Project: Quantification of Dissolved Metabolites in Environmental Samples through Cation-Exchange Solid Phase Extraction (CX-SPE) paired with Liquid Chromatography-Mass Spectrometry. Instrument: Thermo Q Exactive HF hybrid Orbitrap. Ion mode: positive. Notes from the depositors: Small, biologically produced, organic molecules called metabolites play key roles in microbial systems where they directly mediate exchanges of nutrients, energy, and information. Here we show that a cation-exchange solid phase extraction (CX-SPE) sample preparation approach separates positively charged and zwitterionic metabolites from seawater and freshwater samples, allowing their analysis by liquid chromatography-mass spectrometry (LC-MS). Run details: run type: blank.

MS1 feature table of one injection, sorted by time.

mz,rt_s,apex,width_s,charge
216.095,151,3.0e4,42,-
383.134,151,2.7e4,19,-
144.081,151,2.7e4,24,-
100.087,151,2.3e4,29,-
134.097,151,2.3e4,23,-
251.223,151,2.3e4,20,-
78.956,151,2.2e4,8,-
279.159,151,2.2e4,20,-
135.067,151,2.1e4,17,-
708.512,151,1.9e4,9,-
180.113,151,1.8e4,21,-
156.138,151,1.7e4,18,-
229.072,151,1.6e4,7,-
156.077,152,3.4e4,68,-
214.127,152,3.0e4,47,-
220.169,152,2.3e4,20,-
150.091,152,2.0e4,18,-
131.082,152,1.9e4,24,-
115.095,152,1.9e4,16,-
289.176,152,1.7e4,9,-
493.327,152,1.5e4,14,-
272.023,153,2.6e4,24,-
227.219,153,2.2e4,15,-
127.062,153,2.1e4,12,-
179.064,153,1.9e4,21,-
177.113,153,1.9e4,7,-
147.092,153,1.9e4,13,-
182.190,153,1.7e4,17,-
136.076,154,3.1e4,22,-
243.112,154,2.6e4,18,-
421.234,154,1.7e4,8,-
89.072,155,6.2e4,26,-
217.089,155,2.1e4,24,-
164.118,157,1.5e4,7,-
121.040,158,4.9e4,19,-
505.120,158,2.5e4,44,-
366.211,158,2.2e4,10,-
270.026,158,2.1e4,20,-
445.667,158,2.0e4,8,-
141.113,158,1.9e4,19,-
369.135,158,1.7e4,11,-
219.047,158,1.6e4,23,-
135.032,158,1.5e4,8,-
144.928,159,2.3e4,25,-
245.096,159,2.2e4,50,-
135.102,159,2.0e4,21,-
132.056,159,1.8e4,19,-
200.237,159,1.6e4,9,-
381.110,159,1.6e4,6,-
540.535,160,2.6e4,19,-
289.249,160,1.7e4,15,-
151.092,160,1.6e4,8,-
227.183,160,1.6e4,6,-
358.234,160,1.5e4,6,-
186.222,161,4.1e4,439,-
137.082,161,3.2e4,25,-
140.143,161,2.1e4,32,-
319.055,161,1.8e4,7,-
108.058,162,3.2e4,9,-
170.027,162,2.5e4,20,-
216.124,162,1.9e4,7,-
217.107,162,1.8e4,11,-
245.150,162,1.6e4,8,-
82.053,162,1.4e4,9,-
244.264,163,2.1e4,8,-
240.142,163,1.7e4,11,-
108.056,164,2.4e4,31,-
234.185,164,1.7e4,6,-
313.996,165,6.0e4,219,-
155.087,165,2.4e4,28,-
439.211,165,1.7e4,8,-
178.159,166,3.8e4,30,-
666.001,166,3.6e4,27,-
142.098,166,2.9e4,99,-
244.134,166,2.5e4,29,-
198.149,166,2.4e4,13,-
354.940,167,3.5e4,37,-
444.052,168,3.2e4,19,-
179.118,168,2.7e4,9,-
288.916,169,7.7e4,10,-
120.983,169,3.9e4,16,-
180.160,169,2.4e4,35,-
208.045,169,2.3e4,7,-
191.018,170,9.8e4,16,-
105.954,170,9.2e4,16,-
443.032,170,7.8e4,33,-
459.896,170,7.3e4,12,-
154.947,170,6.3e4,15,-
286.918,170,5.9e4,9,-
281.821,170,5.7e4,8,-
305.943,170,5.7e4,13,-
145.979,170,5.3e4,12,-
445.030,170,4.7e4,25,-
234.912,170,4.6e4,8,-
434.802,170,4.5e4,5,-
300.846,170,4.2e4,7,-
298.848,170,4.0e4,7,-
236.926,170,3.7e4,12,-
187.004,170,3.5e4,21,-
123.965,170,3.2e4,14,-
427.025,170,3.2e4,26,-
447.832,170,2.8e4,6,-
767.929,170,2.5e4,13,-
381.110,170,2.5e4,8,-
124.040,170,2.4e4,41,-
223.895,170,2.4e4,9,-
279.159,170,2.4e4,17,-
548.956,170,2.2e4,9,-
344.228,170,2.1e4,11,-
504.953,170,2.0e4,7,-
328.842,171,1.1e5,7,-
546.958,171,1.0e5,13,-
466.991,171,1.0e5,26,-
360.897,171,9.9e4,7,-
377.849,171,9.3e4,7,-
680.995,171,9.0e4,69,-
589.855,171,8.9e4,8,-
209.915,171,8.9e4,9,-
458.883,171,8.8e4,11,-
294.979,171,8.8e4,8,-
456.885,171,8.4e4,16,-
473.912,171,7.9e4,10,-
296.977,171,7.5e4,9,-
461.894,171,7.5e4,12,-
211.913,171,7.4e4,10,-
283.819,171,7.3e4,7,-
620.944,171,7.2e4,39,-
345.869,171,7.1e4,8,-
400.992,171,6.9e4,31,-
475.909,171,6.9e4,13,-
486.907,171,6.8e4,10,-
488.905,171,6.2e4,12,-
310.830,171,6.2e4,7,-
385.910,171,6.1e4,7,-
417.775,171,6.1e4,7,-
446.865,171,6.0e4,12,-
317.042,171,6.0e4,15,-
386.977,171,5.9e4,24,-
457.816,171,5.4e4,5,-
504.709,171,5.3e4,4,-
593.852,171,5.2e4,10,-
308.832,171,5.2e4,6,-
555.923,171,5.1e4,12,-
328.877,171,5.1e4,8,-
379.847,171,5.0e4,9,-
130.967,171,5.0e4,8,-
533.800,171,4.8e4,11,-
502.712,171,4.8e4,5,-
375.851,171,4.7e4,10,-
487.927,171,4.5e4,16,-
459.814,171,4.5e4,4,-
553.925,171,4.4e4,15,-
326.879,171,4.4e4,8,-
383.912,171,4.3e4,7,-
531.802,171,4.2e4,9,-
256.971,171,4.1e4,6,-
285.817,171,4.0e4,5,-
251.938,171,3.9e4,9,-
545.817,171,3.4e4,5,-
241.943,171,3.4e4,16,-
312.910,171,3.2e4,32,-
147.977,171,3.2e4,8,-
489.925,171,3.2e4,16,-
622.942,171,3.1e4,36,-
196.885,171,3.1e4,9,-
608.880,171,3.1e4,7,-
364.036,171,3.0e4,9,-
521.736,171,2.9e4,5,-
468.988,171,2.8e4,7,-
679.999,171,2.3e4,15,-
161.096,171,2.2e4,251,-
121.966,172,8.4e4,13,-
418.019,172,7.3e4,29,-
206.046,172,5.7e4,9,-
303.945,172,5.6e4,12,-
359.966,172,5.5e4,31,-
521.946,172,4.8e4,14,-
547.815,172,4.3e4,7,-
281.949,172,4.1e4,10,-
236.910,172,3.5e4,13,-
253.936,172,3.2e4,7,-
449.338,172,3.2e4,99,-
275.937,172,3.1e4,9,-
290.914,172,3.1e4,9,-
160.915,172,2.9e4,9,-
229.199,172,2.8e4,307,-
680.481,172,2.5e4,36,-
312.828,172,2.4e4,7,-
277.935,172,2.4e4,9,-
177.045,172,2.4e4,8,-
493.327,172,2.1e4,23,-
210.185,172,2.0e4,32,-
238.924,173,3.8e4,9,-
407.050,174,3.7e4,72,-
402.005,175,2.6e4,18,-
164.067,177,1.8e4,8,-
198.149,177,2.6e4,91,-
208.170,177,2.4e4,249,-
302.305,178,3.9e4,127,-
314.180,178,2.7e4,9,-
